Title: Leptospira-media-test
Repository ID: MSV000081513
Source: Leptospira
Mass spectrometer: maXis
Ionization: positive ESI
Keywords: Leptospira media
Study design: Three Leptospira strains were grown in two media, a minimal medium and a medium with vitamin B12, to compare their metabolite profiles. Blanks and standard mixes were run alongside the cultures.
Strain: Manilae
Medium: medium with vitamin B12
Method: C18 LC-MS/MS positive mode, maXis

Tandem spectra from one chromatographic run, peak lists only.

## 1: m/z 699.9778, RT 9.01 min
pico 117.080 intens. 6; pico 175.131 intens. 7; pico 384.329 intens. 7; pico 401.351 intens. 10; pico 699.979 intens. 100

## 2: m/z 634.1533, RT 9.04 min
pico 223.064 intens. 10; pico 224.065 intens. 4; pico 225.044 intens. 10; pico 227.041 intens. 5; pico 285.010 intens. 6; pico 286.013 intens. 6; pico 287.013 intens. 4; pico 299.060 intens. 6; pico 300.065 intens. 5; pico 301.061 intens. 4; pico 355.070 intens. 8; pico 356.072 intens. 13; pico 357.070 intens. 17; pico 358.071 intens. 15; pico 359.067 intens. 4; pico 361.027 intens. 5; pico 362.032 intens. 5; pico 373.097 intens. 4; pico 374.101 intens. 6; pico 631.195 intens. 8; pico 632.196 intens. 6; pico 634.151 intens. 100

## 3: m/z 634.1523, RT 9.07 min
pico 224.065 intens. 5; pico 225.054 intens. 9; pico 285.008 intens. 8; pico 287.010 intens. 9; pico 299.060 intens. 5; pico 301.056 intens. 6; pico 356.072 intens. 11; pico 357.068 intens. 16; pico 358.068 intens. 14; pico 360.024 intens. 8; pico 362.030 intens. 5; pico 373.101 intens. 6; pico 631.200 intens. 14; pico 632.200 intens. 13; pico 634.153 intens. 100

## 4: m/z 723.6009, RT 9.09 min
pico 721.209 intens. 4; pico 723.602 intens. 100

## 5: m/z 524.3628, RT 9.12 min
pico 522.538 intens. 5; pico 522.600 intens. 100; pico 524.360 intens. 54

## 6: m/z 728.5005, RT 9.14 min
pico 117.093 intens. 5; pico 175.140 intens. 4; pico 728.496 intens. 100

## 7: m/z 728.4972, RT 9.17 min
pico 117.090 intens. 5; pico 175.132 intens. 3; pico 389.250 intens. 3; pico 725.613 intens. 3; pico 728.497 intens. 100

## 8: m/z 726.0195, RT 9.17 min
pico 117.089 intens. 19; pico 133.085 intens. 20; pico 723.593 intens. 100

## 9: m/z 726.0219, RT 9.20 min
pico 175.131 intens. 88; pico 389.247 intens. 64; pico 587.537 intens. 52; pico 723.601 intens. 100

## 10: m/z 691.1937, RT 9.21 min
pico 299.061 intens. 7; pico 300.062 intens. 8; pico 301.063 intens. 11; pico 355.077 intens. 5; pico 356.080 intens. 6; pico 357.066 intens. 6; pico 653.602 intens. 6; pico 691.194 intens. 100

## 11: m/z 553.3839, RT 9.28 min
pico 298.347 intens. 5; pico 550.630 intens. 44; pico 551.630 intens. 16; pico 553.381 intens. 100

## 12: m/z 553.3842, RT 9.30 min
pico 173.151 intens. 6; pico 299.068 intens. 9; pico 550.632 intens. 41; pico 551.635 intens. 23; pico 553.382 intens. 100

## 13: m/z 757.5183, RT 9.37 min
pico 117.090 intens. 8; pico 175.134 intens. 4; pico 186.123 intens. 4; pico 755.456 intens. 5; pico 757.518 intens. 100

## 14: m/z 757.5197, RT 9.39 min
pico 117.093 intens. 5; pico 389.248 intens. 4; pico 755.471 intens. 4; pico 757.517 intens. 100

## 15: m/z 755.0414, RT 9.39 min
pico 117.092 intens. 48; pico 157.106 intens. 61; pico 175.133 intens. 52; pico 186.126 intens. 70; pico 233.176 intens. 100; pico 447.295 intens. 47; pico 563.368 intens. 58

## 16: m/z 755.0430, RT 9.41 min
pico 117.090 intens. 100; pico 157.103 intens. 39; pico 186.132 intens. 38; pico 233.176 intens. 58; pico 371.245 intens. 53; pico 447.296 intens. 37; pico 505.342 intens. 46; pico 753.149 intens. 41

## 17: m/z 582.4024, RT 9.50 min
pico 82.864 intens. 3; pico 579.349 intens. 3; pico 580.354 intens. 5; pico 582.404 intens. 100

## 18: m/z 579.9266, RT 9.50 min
pico 579.360 intens. 100; pico 580.347 intens. 59

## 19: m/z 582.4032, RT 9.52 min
pico 558.019 intens. 4; pico 579.350 intens. 5; pico 580.360 intens. 5; pico 582.405 intens. 100

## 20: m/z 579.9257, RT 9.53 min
pico 579.350 intens. 100; pico 580.390 intens. 29

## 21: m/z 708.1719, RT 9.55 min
pico 223.062 intens. 6; pico 224.065 intens. 6; pico 225.050 intens. 4; pico 283.047 intens. 3; pico 285.011 intens. 6; pico 287.011 intens. 4; pico 299.063 intens. 10; pico 300.064 intens. 9; pico 301.061 intens. 6; pico 302.059 intens. 6; pico 355.072 intens. 7; pico 356.070 intens. 10; pico 357.068 intens. 16; pico 358.065 intens. 6; pico 359.031 intens. 5; pico 360.033 intens. 4; pico 361.026 intens. 6; pico 362.029 intens. 5; pico 372.102 intens. 4; pico 373.106 intens. 4; pico 431.088 intens. 4; pico 708.172 intens. 100

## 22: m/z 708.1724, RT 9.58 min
pico 101.061 intens. 7; pico 108.086 intens. 5; pico 223.062 intens. 9; pico 224.066 intens. 6; pico 225.058 intens. 10; pico 285.014 intens. 15; pico 299.067 intens. 12; pico 300.063 intens. 7; pico 301.060 intens. 14; pico 302.067 intens. 6; pico 355.078 intens. 12; pico 356.070 intens. 14; pico 357.066 intens. 16; pico 358.070 intens. 9; pico 359.039 intens. 6; pico 359.069 intens. 6; pico 361.033 intens. 8; pico 371.109 intens. 5; pico 705.208 intens. 30; pico 706.209 intens. 18; pico 706.477 intens. 6; pico 708.166 intens. 100

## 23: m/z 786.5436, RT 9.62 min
pico 117.094 intens. 4; pico 157.119 intens. 4; pico 175.130 intens. 4; pico 233.177 intens. 4; pico 389.252 intens. 3; pico 447.301 intens. 3; pico 505.343 intens. 4; pico 564.380 intens. 3; pico 737.500 intens. 3; pico 738.512 intens. 3; pico 786.541 intens. 100

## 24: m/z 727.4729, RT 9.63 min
pico 101.060 intens. 12; pico 117.093 intens. 5; pico 233.183 intens. 6; pico 475.294 intens. 5; pico 649.413 intens. 5; pico 725.488 intens. 5; pico 727.472 intens. 100

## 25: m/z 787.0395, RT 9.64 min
pico 157.106 intens. 5; pico 186.120 intens. 5; pico 190.909 intens. 7; pico 389.252 intens. 10; pico 447.296 intens. 5; pico 563.381 intens. 7; pico 621.444 intens. 5; pico 679.462 intens. 7; pico 785.533 intens. 23; pico 787.043 intens. 100

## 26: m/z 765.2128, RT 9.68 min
pico 108.088 intens. 3; pico 117.089 intens. 4; pico 223.064 intens. 6; pico 225.055 intens. 3; pico 233.173 intens. 3; pico 285.015 intens. 5; pico 286.008 intens. 2; pico 299.061 intens. 10; pico 300.062 intens. 4; pico 301.061 intens. 6; pico 355.068 intens. 10; pico 356.075 intens. 6; pico 357.068 intens. 9; pico 358.063 intens. 3; pico 359.028 intens. 3; pico 359.072 intens. 2; pico 361.023 intens. 2; pico 371.100 intens. 4; pico 372.100 intens. 3; pico 431.078 intens. 3; pico 763.262 intens. 4; pico 765.214 intens. 100

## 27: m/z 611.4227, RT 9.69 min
pico 609.336 intens. 3; pico 611.426 intens. 100

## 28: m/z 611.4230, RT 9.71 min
pico 115.113 intens. 3; pico 611.424 intens. 100

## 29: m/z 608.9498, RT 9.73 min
pico 115.113 intens. 98; pico 173.157 intens. 100

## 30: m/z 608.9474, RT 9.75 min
pico 609.354 intens. 100

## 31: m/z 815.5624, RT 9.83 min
pico 87.042 intens. 3; pico 117.092 intens. 4; pico 175.135 intens. 4; pico 186.127 intens. 5; pico 299.061 intens. 6; pico 355.075 intens. 4; pico 447.295 intens. 8; pico 795.537 intens. 3; pico 815.561 intens. 100

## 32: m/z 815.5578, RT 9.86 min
pico 117.093 intens. 5; pico 297.083 intens. 4; pico 299.070 intens. 4; pico 355.073 intens. 11; pico 447.286 intens. 4; pico 563.374 intens. 5; pico 815.560 intens. 100

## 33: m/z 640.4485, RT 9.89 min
pico 173.158 intens. 3; pico 223.067 intens. 4; pico 237.079 intens. 4; pico 355.064 intens. 5; pico 356.067 intens. 4; pico 359.036 intens. 5; pico 640.447 intens. 100

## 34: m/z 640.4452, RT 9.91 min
pico 115.113 intens. 2; pico 237.077 intens. 3; pico 299.060 intens. 2; pico 355.070 intens. 3; pico 640.445 intens. 100

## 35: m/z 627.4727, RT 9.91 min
pico 115.110 intens. 7; pico 173.153 intens. 13; pico 233.173 intens. 3; pico 371.240 intens. 4; pico 395.975 intens. 4; pico 415.980 intens. 4; pico 477.993 intens. 3; pico 479.997 intens. 4; pico 542.013 intens. 11; pico 623.022 intens. 3; pico 624.035 intens. 100; pico 624.384 intens. 5; pico 625.038 intens. 19

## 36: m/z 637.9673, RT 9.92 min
pico 115.115 intens. 54; pico 173.156 intens. 100; pico 563.374 intens. 45

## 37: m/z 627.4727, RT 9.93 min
pico 115.075 intens. 3; pico 115.112 intens. 7; pico 173.155 intens. 17; pico 231.197 intens. 6; pico 457.995 intens. 3; pico 479.995 intens. 7; pico 541.004 intens. 3; pico 542.008 intens. 12; pico 560.030 intens. 4; pico 561.023 intens. 4; pico 623.039 intens. 4; pico 624.035 intens. 100; pico 624.385 intens. 3; pico 625.037 intens. 16

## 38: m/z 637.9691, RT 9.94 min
pico 115.081 intens. 95; pico 115.112 intens. 100; pico 173.153 intens. 83

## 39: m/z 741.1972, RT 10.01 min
pico 149.047 intens. 21; pico 150.045 intens. 9; pico 167.055 intens. 26; pico 225.043 intens. 25; pico 239.095 intens. 43; pico 281.051 intens. 20; pico 285.013 intens. 8; pico 299.063 intens. 100; pico 300.063 intens. 28; pico 301.059 intens. 12; pico 341.020 intens. 8; pico 344.977 intens. 17; pico 345.974 intens. 8; pico 346.974 intens. 8; pico 355.070 intens. 31; pico 359.031 intens. 56; pico 360.033 intens. 16; pico 361.029 intens. 21; pico 415.034 intens. 25; pico 416.041 intens. 15; pico 429.091 intens. 14; pico 430.093 intens. 7

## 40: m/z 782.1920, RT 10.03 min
pico 223.064 intens. 19; pico 224.064 intens. 19; pico 225.042 intens. 14; pico 225.063 intens. 18; pico 285.011 intens. 18; pico 286.012 intens. 12; pico 287.008 intens. 11; pico 299.064 intens. 35; pico 300.061 intens. 19; pico 301.061 intens. 34; pico 355.073 intens. 35; pico 356.073 intens. 41; pico 357.071 intens. 36; pico 358.069 intens. 32; pico 360.029 intens. 22; pico 361.028 intens. 31; pico 362.028 intens. 13; pico 372.103 intens. 14; pico 373.103 intens. 11; pico 430.089 intens. 12; pico 431.087 intens. 23; pico 782.188 intens. 100

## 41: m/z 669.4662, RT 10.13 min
pico 91.059 intens. 5; pico 149.043 intens. 6; pico 167.057 intens. 5; pico 173.155 intens. 7; pico 225.040 intens. 10; pico 239.098 intens. 9; pico 285.010 intens. 7; pico 299.058 intens. 12; pico 341.017 intens. 7; pico 355.070 intens. 11; pico 359.031 intens. 21; pico 360.034 intens. 6; pico 361.030 intens. 6; pico 429.087 intens. 9; pico 430.083 intens. 5; pico 622.015 intens. 4; pico 667.405 intens. 19; pico 667.593 intens. 5; pico 669.465 intens. 100

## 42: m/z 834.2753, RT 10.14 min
pico 167.056 intens. 11; pico 223.065 intens. 36; pico 281.054 intens. 15; pico 285.008 intens. 18; pico 297.081 intens. 27; pico 298.086 intens. 11; pico 299.061 intens. 58; pico 300.061 intens. 18; pico 341.020 intens. 11; pico 355.071 intens. 100; pico 356.070 intens. 39; pico 357.069 intens. 21; pico 359.029 intens. 80; pico 360.029 intens. 25; pico 361.028 intens. 14; pico 371.103 intens. 50; pico 372.101 intens. 14; pico 373.087 intens. 13; pico 429.089 intens. 49; pico 430.091 intens. 23; pico 431.087 intens. 21; pico 445.123 intens. 34

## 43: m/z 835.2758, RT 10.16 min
pico 167.055 intens. 19; pico 223.065 intens. 71; pico 225.038 intens. 12; pico 297.083 intens. 41; pico 299.063 intens. 100; pico 300.061 intens. 27; pico 301.060 intens. 11; pico 341.018 intens. 11; pico 355.071 intens. 97; pico 356.071 intens. 32; pico 357.071 intens. 16; pico 359.028 intens. 83; pico 360.035 intens. 26; pico 371.103 intens. 32; pico 372.101 intens. 13; pico 415.035 intens. 20; pico 429.089 intens. 62; pico 430.089 intens. 18; pico 431.090 intens. 15; pico 445.122 intens. 37; pico 446.121 intens. 19; pico 503.106 intens. 13

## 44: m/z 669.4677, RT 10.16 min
pico 115.112 intens. 7; pico 117.092 intens. 5; pico 359.033 intens. 21; pico 360.032 intens. 7; pico 667.404 intens. 25; pico 667.604 intens. 5; pico 669.468 intens. 100

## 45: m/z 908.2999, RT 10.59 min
pico 167.055 intens. 21; pico 223.064 intens. 44; pico 225.045 intens. 10; pico 281.050 intens. 14; pico 285.010 intens. 17; pico 297.083 intens. 41; pico 298.083 intens. 13; pico 299.062 intens. 100; pico 300.063 intens. 18; pico 355.072 intens. 96; pico 356.073 intens. 39; pico 357.069 intens. 19; pico 359.031 intens. 30; pico 360.027 intens. 16; pico 371.102 intens. 37; pico 372.101 intens. 16; pico 415.033 intens. 15; pico 417.030 intens. 9; pico 429.086 intens. 22; pico 431.088 intens. 10; pico 445.124 intens. 15; pico 503.101 intens. 13

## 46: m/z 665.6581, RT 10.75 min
pico 100.113 intens. 6; pico 359.033 intens. 8; pico 364.357 intens. 13; pico 365.355 intens. 7; pico 366.374 intens. 13; pico 381.383 intens. 59; pico 382.388 intens. 16; pico 383.398 intens. 62; pico 384.406 intens. 11; pico 386.342 intens. 8; pico 647.646 intens. 100; pico 648.648 intens. 35; pico 649.651 intens. 10; pico 663.457 intens. 11

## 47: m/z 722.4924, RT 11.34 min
pico 439.208 intens. 18; pico 495.266 intens. 72; pico 496.273 intens. 36; pico 497.273 intens. 4; pico 551.328 intens. 83; pico 552.336 intens. 35; pico 553.331 intens. 8; pico 607.290 intens. 5; pico 607.393 intens. 100; pico 608.394 intens. 45; pico 609.390 intens. 7; pico 663.454 intens. 82; pico 664.459 intens. 43; pico 665.457 intens. 14; pico 685.438 intens. 73; pico 686.436 intens. 19
